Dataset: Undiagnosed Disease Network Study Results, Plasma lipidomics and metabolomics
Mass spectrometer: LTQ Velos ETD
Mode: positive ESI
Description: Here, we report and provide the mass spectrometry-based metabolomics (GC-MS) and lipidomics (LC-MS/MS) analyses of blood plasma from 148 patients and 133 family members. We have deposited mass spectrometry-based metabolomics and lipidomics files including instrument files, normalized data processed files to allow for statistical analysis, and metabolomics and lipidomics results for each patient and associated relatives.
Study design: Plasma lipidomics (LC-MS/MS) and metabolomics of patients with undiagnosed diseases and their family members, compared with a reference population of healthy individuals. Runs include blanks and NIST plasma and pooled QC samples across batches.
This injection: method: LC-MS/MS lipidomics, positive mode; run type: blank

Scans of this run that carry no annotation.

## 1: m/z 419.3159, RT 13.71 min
strong (>30%): 127.0587 275.0725 401.3346
medium (5-30%): 71.0865 85.1074 141.1129 149.0161 261.0386 289.1414 293.1536 359.2811 363.2607 402.2180
weak (<5%): 195.0661 273.2760 287.1686 307.3181 331.2991 361.3013 373.2809 375.4579 383.3745 384.3301 391.3133 410.9384

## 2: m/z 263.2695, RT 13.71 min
strong (>30%): 132.1383
weak (<5%): 104.9921 123.0805 137.0962 146.1541 203.1072 217.1223 217.1585 245.1167 245.1530

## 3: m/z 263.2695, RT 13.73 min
strong (>30%): 132.0960
medium (5-30%): 245.1532
weak (<5%): 146.1522 203.1630 205.1778 217.1629 221.1927

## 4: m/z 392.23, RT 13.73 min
strong (>30%): 113.1299 149.1088 150.0409 279.1880 280.1776 374.1828 375.2411
medium (5-30%): 99.1304 101.0896 114.1460 115.1270 157.0888 167.1243 168.0941 169.1817 171.1400 261.2480 262.2081 273.1079 307.2624 321.2509 329.2292 332.1706 333.3396 348.2630 356.3695 357.2527 384.2547

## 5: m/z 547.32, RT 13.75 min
strong (>30%): 529.4315 530.3240
medium (5-30%): 255.1592 267.1394 303.1479 305.2623 343.2405 347.3194 363.2407 403.4037 415.2628 417.3238 433.2971 443.4402 459.3072 473.1812 485.4044 487.2667 489.3958 501.4334 503.3925 511.4254 512.3151 528.6797 538.6952
weak (<5%): 447.4210 453.2843 471.3647

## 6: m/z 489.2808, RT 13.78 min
strong (>30%): 471.2647 472.2934 480.8228
medium (5-30%): 255.2462 267.1702 269.3086 317.2209 335.1221 357.2205 359.3067 377.2631 385.3400 401.2513 412.0709 415.3085 429.2409 431.3205 433.2800 443.3673 453.4665 454.3634
weak (<5%): 181.1900 253.1869 283.0809 329.2184 383.1636 413.3865 445.4123

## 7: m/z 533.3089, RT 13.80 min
strong (>30%): 515.2945 516.2929 524.8871
medium (5-30%): 123.0676 255.1524 329.1730 343.2637 345.3865 347.2498 360.2091 361.3487 389.2344 401.1819 403.3078 415.4971 419.2921 429.3646 433.2111 445.2405 457.2937 471.3430 473.3957 475.3242 487.4231 489.4508 497.3064 498.3077 521.6337

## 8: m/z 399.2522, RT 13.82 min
strong (>30%): 299.1484
medium (5-30%): 199.0796 381.3351
weak (<5%): 255.1978 299.8135 353.4280

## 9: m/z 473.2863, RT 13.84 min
strong (>30%): 417.2110 455.1968 456.2428
medium (5-30%): 123.0904 227.1079 253.2075 255.1877 267.2651 269.1492 271.3105 281.2581 283.0195 325.2617 341.1541 343.1156 357.2925 369.1449 385.2968 399.2825 413.3352 414.5072 415.3279 427.1957 428.4141 429.3432 437.2442 438.3704 445.5301

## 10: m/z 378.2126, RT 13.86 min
strong (>30%): 99.0529 115.1390 123.1656 141.0743 157.1459 248.1564 360.2087 361.2359
medium (5-30%): 95.0515 101.1382 111.1313 113.1421 155.1852 171.1944 179.2187 206.9323 231.1363 290.2946 304.2621 311.3435 318.2559 320.3826 332.2854 334.2812 336.1085 342.2424 343.2204 363.1796

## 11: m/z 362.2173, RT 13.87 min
strong (>30%): 344.3629 345.2784
medium (5-30%): 97.1291 99.0770 111.1313 113.0826 115.0153 141.0475 153.1035 157.1322 215.1736 232.2410 302.2758 327.1506 343.3470
weak (<5%): 191.1656 259.1884 271.1061 295.2351 297.1827 299.3234 304.1654 305.1859 311.2236 318.3014 319.2538 320.2869 347.3377

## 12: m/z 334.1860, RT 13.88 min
strong (>30%): 316.2727 317.2219
medium (5-30%): 99.1208 101.1332 111.1022 113.1203 115.0748 149.1058 153.1491 154.9886 157.1839 162.0181 167.1479 169.1095 171.1634 187.1410 215.2678 245.2849 275.8719 289.1918 290.1662 298.2661 299.1946
weak (<5%): 139.1541 164.1614 203.1784 251.0212 258.1679

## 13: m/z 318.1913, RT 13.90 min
strong (>30%): 157.1142 301.1141
medium (5-30%): 97.0417 99.0034 109.0018 111.0511 113.0568 115.0561 127.1374 141.1444 169.0811 243.0653 283.0456 300.1867
weak (<5%): 101.0647 123.1129 125.0906 143.1186 153.0540 155.0907 165.1510 171.0370 183.1429 187.1225 203.1770 225.1910 241.2147 258.0951

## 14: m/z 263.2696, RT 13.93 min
strong (>30%): 132.1384
medium (5-30%): 245.1537
weak (<5%): 123.0804 137.0963 217.1222 245.1166 245.1895 245.2258

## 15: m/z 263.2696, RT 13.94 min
strong (>30%): 132.1364
medium (5-30%): 245.2040
weak (<5%): 146.1363 205.1847 217.1889

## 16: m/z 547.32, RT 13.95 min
strong (>30%): 487.2224 529.4843 530.3434
medium (5-30%): 303.2041 305.2249 317.1641 357.2059 359.1611 361.3110 387.2311 417.3075 431.3080 433.3342 459.2865 471.3495 473.2755 489.3283 501.5327 503.2430 511.4187 512.3690 528.8648 538.5554
weak (<5%): 211.0539 373.3125 403.2506 485.4160 515.3431

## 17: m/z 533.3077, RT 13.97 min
strong (>30%): 515.2645 516.4341 524.8148
medium (5-30%): 255.2217 305.2435 327.3613 329.1483 331.1510 333.2075 343.3088 345.2951 361.1682 403.2274 419.4162 433.3172 445.4289 456.2134 457.2633 471.5178 473.3617 475.3296 477.5770 487.3717 489.2750 497.3897 498.3581 525.5165 527.4548

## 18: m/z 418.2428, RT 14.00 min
strong (>30%): 275.1217 401.2769
medium (5-30%): 85.1028 148.9998 261.2877 289.1919 293.2458 331.3907 359.1855 363.1751 373.3067 383.2565 384.3195 402.2184
weak (<5%): 123.1055 195.1985 277.2026 279.0727 291.2381 305.2216 307.2737 319.2400 341.2663 345.2396 355.2221 361.1491 375.1797 391.3485

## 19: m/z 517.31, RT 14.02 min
strong (>30%): 499.3595 500.3291
medium (5-30%): 179.1935 181.0919 195.0651 227.0388 255.0757 269.1534 311.1991 313.2803 327.3151 329.2703 341.1771 347.3682 385.2221 387.2744 403.3023 429.1489 441.4561 443.3260 455.2266 457.2737 459.2484 473.4487 481.3544 482.3002 485.3894 508.7716

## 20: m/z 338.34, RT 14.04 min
strong (>30%): 303.3539 321.3628
medium (5-30%): 320.2640
weak (<5%): 97.1259 128.1418 149.1854 163.1544 212.2184 226.2807 240.2920 254.2736 268.2687

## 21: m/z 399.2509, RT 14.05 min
strong (>30%): 299.1694
medium (5-30%): 199.0661 381.2863
weak (<5%): 255.1832 353.3139

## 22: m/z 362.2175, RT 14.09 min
strong (>30%): 344.1661 345.1748
medium (5-30%): 97.1066 99.1047 101.1132 111.1510 115.0527 123.0578 139.1310 157.0695 215.2113 232.1846 275.2419 302.1853 327.1915 346.0162
weak (<5%): 84.9929 141.0962 151.1957 163.0935 171.2075 213.2390 241.2899 243.2516 261.2397 304.2291 321.1283 326.3055

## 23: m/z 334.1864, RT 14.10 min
strong (>30%): 97.0300 316.2160 317.1744
medium (5-30%): 95.0957 99.1092 113.1130 123.1545 127.1326 149.1363 154.9944 157.1412 159.0717 167.1891 169.1106 171.1247 183.1747 187.1664 204.1825 215.1346 220.2482 249.0780 274.2535 275.1588 276.1701 290.0658 297.8519 299.1623 306.3540

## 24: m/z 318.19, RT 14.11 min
strong (>30%): 157.0048 301.1353
medium (5-30%): 95.1030 97.0552 99.0592 109.1045 111.1081 113.0646 115.0546 127.0266 169.0595 243.1042 283.1083
weak (<5%): 123.1189 125.1319 137.0516 141.1574 143.1154 155.0576 165.0739 171.0699 183.1868 187.2251 202.9999 225.1502 241.0934 255.1177 258.2090

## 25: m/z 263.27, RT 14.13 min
strong (>30%): 132.1384
medium (5-30%): 245.1534
weak (<5%): 104.9921 109.1014 123.0807 146.1540 203.1065 217.1586 245.1173 245.2268

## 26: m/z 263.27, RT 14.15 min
strong (>30%): 132.1122
medium (5-30%): 245.1768
weak (<5%): 203.1023 205.1315 217.1432

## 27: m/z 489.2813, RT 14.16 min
strong (>30%): 328.3789 471.4041 472.2964 480.8211
medium (5-30%): 317.2038 327.2716 359.2780 377.1931 401.2563 413.3273 415.2221 429.2754 431.2739 443.3643 444.7107 453.2433 454.2806 470.3514 483.3855
weak (<5%): 181.2302 209.1552 255.2623 285.0280 299.0418 313.3058 341.2111 343.2157 457.4063

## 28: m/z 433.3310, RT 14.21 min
strong (>30%): 127.1148 141.1022 275.0994 289.1150 293.1614 307.2692 415.3241 416.2717
medium (5-30%): 99.0504 149.0293 167.0878 263.2009 303.2687 321.0949 323.0637 345.2072 373.1299 375.3000 387.1975 389.3615 397.4023 398.3133
weak (<5%): 109.1144 113.1328 165.1693 279.0797 313.3306 382.3638

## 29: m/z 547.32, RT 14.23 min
strong (>30%): 417.2788 489.3575 528.8442 529.4800 530.3103
medium (5-30%): 305.2391 309.3531 345.2160 359.1756 361.2532 375.1875 415.2958 427.3509 433.3263 435.3733 447.3967 459.3212 471.1895 473.3264 486.6634 487.3976 501.4439 503.4506 511.4780 512.4195 536.4113 538.1464 538.8493

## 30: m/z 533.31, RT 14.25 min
strong (>30%): 515.2808 516.2745 524.8134
medium (5-30%): 195.0845 211.1123 326.9719 329.0828 343.1985 360.3664 375.0903 401.2408 403.1099 419.1509 431.3525 445.3430 456.3673 457.3403 458.9595 471.3206 473.1359 475.1924 487.3438 489.3623 497.3741 498.2553
weak (<5%): 414.9595 429.3315 433.2133
